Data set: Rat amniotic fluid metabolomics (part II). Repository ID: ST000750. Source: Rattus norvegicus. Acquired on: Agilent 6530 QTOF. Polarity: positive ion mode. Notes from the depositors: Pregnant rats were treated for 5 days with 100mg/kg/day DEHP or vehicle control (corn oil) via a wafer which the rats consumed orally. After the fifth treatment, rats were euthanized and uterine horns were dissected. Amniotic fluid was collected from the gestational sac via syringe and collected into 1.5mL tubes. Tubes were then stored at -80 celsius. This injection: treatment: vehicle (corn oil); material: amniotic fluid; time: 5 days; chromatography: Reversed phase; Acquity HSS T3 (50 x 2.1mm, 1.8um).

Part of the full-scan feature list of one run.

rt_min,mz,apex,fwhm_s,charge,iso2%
27.82,272.948,3.8e3,41,-,-
27.82,305.017,2.8e3,6,-,-
27.85,170.987,1.9e3,8,-,-
27.85,214.984,2.1e3,16,-,-
27.85,899.706,1.7e3,9,-,-
27.87,670.586,2.6e3,6,-,-
27.87,142.032,1.7e3,14,-,-
27.89,128.981,2.4e3,12,-,-
27.89,309.211,2.3e3,5,-,-
27.89,191.023,1.9e3,24,-,-
27.89,255.946,1.7e3,12,-,-
27.90,214.986,1.8e3,4,-,-
27.90,147.953,3.8e3,3,-,-
27.92,86.961,1.8e3,15,-,-
27.92,170.990,1.8e3,3,-,-
27.95,874.761,1.8e3,5,-,-
27.96,295.195,2.9e3,13,-,-
27.98,117.956,2.9e3,44,-,-
27.99,229.943,3.0e3,32,-,-
28.00,841.721,1.7e3,11,-,-
28.01,147.955,3.6e3,11,-,-
28.01,739.600,2.2e3,21,-,-
28.01,393.297,2.1e3,78,-,-
28.01,214.986,1.9e3,5,-,-
28.04,146.960,2.0e3,5,-,-
28.04,899.713,1.7e3,18,-,-
28.05,290.930,2.0e3,7,-,-
28.05,874.750,1.8e3,10,-,-
28.06,182.972,3.9e3,35,-,-
28.06,896.725,2.8e3,81,1,-
28.06,178.953,2.2e3,8,-,-
28.07,309.209,2.9e3,38,-,-
28.07,305.019,2.3e3,6,-,-
28.07,395.224,1.8e3,11,-,-
28.09,205.987,1.9e3,11,-,-
28.09,204.889,1.7e3,87,-,-
28.10,239.149,1.7e3,3,-,-
28.10,128.978,2.2e3,3,-,-
28.12,318.949,1.8e3,16,-,-
28.12,170.991,1.8e3,15,-,-
